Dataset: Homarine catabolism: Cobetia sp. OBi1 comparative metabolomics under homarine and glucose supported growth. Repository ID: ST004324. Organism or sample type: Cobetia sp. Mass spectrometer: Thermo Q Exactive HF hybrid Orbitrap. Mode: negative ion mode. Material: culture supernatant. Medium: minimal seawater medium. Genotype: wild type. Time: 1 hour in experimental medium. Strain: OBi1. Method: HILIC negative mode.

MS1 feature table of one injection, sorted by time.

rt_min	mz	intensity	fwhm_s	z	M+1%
11.94	82.960	7.9e4	32	-	-
11.95	206.163	9.8e4	71	-	-
11.95	103.003	9.5e4	10	-	-
11.95	135.035	7.5e4	57	-	-
11.98	121.051	5.1e5	4	-	-
11.98	81.045	5.0e5	6	-	-
11.98	66.009	4.5e5	7	-	-
11.98	150.066	4.2e5	4	-	-
11.98	111.055	4.2e5	4	-	-
11.98	186.078	4.1e5	4	-	-
11.98	147.029	3.9e5	13	-	-
11.98	110.035	3.7e5	4	-	-
11.98	122.035	3.5e5	5	-	-
11.98	107.024	3.4e5	5	-	-
11.98	108.019	2.8e5	11	-	-
11.98	173.083	2.0e5	16	-	-
11.98	202.073	1.9e5	21	-	-
11.98	69.008	1.9e5	8	-	-
11.98	120.037	1.7e5	10	-	-
11.98	203.093	1.4e5	7	-	-
11.98	110.043	1.4e5	28	-	-
11.98	133.059	1.3e5	19	-	-
11.98	138.030	1.0e5	9	-	-
11.98	135.030	9.8e4	6	-	-
11.98	133.040	8.3e4	10	-	-
12.00	71.013	9.9e4	9	-	-
12.02	77.053	5.1e5	10	-	-
12.02	182.009	4.5e5	12	-	-
12.02	173.011	1.2e5	10	-	-
12.02	129.018	8.1e4	8	-	-
12.03	61.115	3.0e5	13	-	-
12.03	212.876	1.9e5	18	-	-
12.03	170.009	1.7e5	10	-	-
12.03	102.027	1.5e5	9	-	-
12.03	192.998	1.0e5	14	-	-
12.05	93.019	9.4e4	11	-	-
12.05	191.093	7.7e4	6	-	-
12.06	138.019	3.2e5	17	-	-
12.08	94.029	2.8e5	14	-	-
12.08	228.981	1.5e5	19	-	-
12.08	172.007	1.1e5	36	-	-
12.08	196.062	1.1e5	16	-	-
12.08	156.056	7.7e4	18	-	-
12.09	145.013	1.1e5	9	-	-
12.09	115.014	6.0e4	8	-	-
12.13	110.024	6.9e4	18	-	-
12.14	101.023	2.1e5	20	-	-
12.14	172.062	2.0e5	25	-	-
12.14	165.077	1.0e5	28	-	-
12.14	215.083	8.2e4	14	-	-
12.14	99.008	8.0e4	23	-	-
12.16	105.045	4.9e5	38	-	-
12.16	171.067	4.6e5	7	-	-
12.16	159.067	3.5e5	12	-	-
12.16	175.062	2.5e5	32	-	-
12.16	147.067	2.4e5	16	-	-
12.16	149.046	2.2e5	37	-	-
12.16	216.089	1.7e5	40	-	-
12.16	116.024	1.7e5	5	-	-
12.16	111.019	1.4e5	30	-	-
12.16	119.060	9.9e4	28	-	-
12.16	160.062	9.7e4	8	-	-
12.16	205.073	7.1e4	7	-	-
12.17	134.035	4.9e5	28	-	-
12.17	123.055	4.3e5	33	-	-
12.17	90.009	2.9e5	7	-	-
12.17	177.078	2.5e5	16	-	-
12.17	121.040	1.8e5	31	-	-
12.17	160.051	1.8e5	28	-	-
12.17	96.056	1.6e5	49	-	-
12.17	190.073	1.6e5	22	-	-
12.17	161.083	1.2e5	16	-	-
12.17	174.067	1.2e5	32	-	-
12.17	159.011	9.9e4	24	-	-
12.17	191.057	8.7e4	27	-	-
12.17	112.039	6.4e4	16	-	-
12.19	293.176	1.1e5	10	-	-
12.19	177.040	7.4e4	14	-	-
12.20	146.035	1.5e5	24	-	-
12.20	119.024	1.4e5	42	-	-
12.20	188.057	1.0e5	15	-	-
12.22	222.915	9.9e4	16	-	-
12.23	198.954	1.0e5	7	-	-
12.23	76.990	6.7e4	23	-	-
12.25	183.067	1.3e5	19	-	-
12.25	135.067	9.6e4	25	-	-
12.25	206.009	8.9e4	25	-	-
12.25	138.030	8.1e4	35	-	-
12.25	122.967	7.8e4	18	-	-
12.27	122.035	4.7e5	14	-	-
12.27	133.051	4.1e5	27	-	-
12.27	98.024	2.9e5	176	-	-
12.27	162.067	2.5e5	16	-	-
12.27	187.062	2.2e5	15	-	-
12.27	133.040	1.6e5	9	-	-
12.27	135.055	1.2e5	36	-	-
12.27	201.078	1.1e5	21	-	-
12.27	129.055	1.1e5	24	-	-
12.27	161.008	1.1e5	12	-	-
12.27	71.013	1.0e5	10	-	-
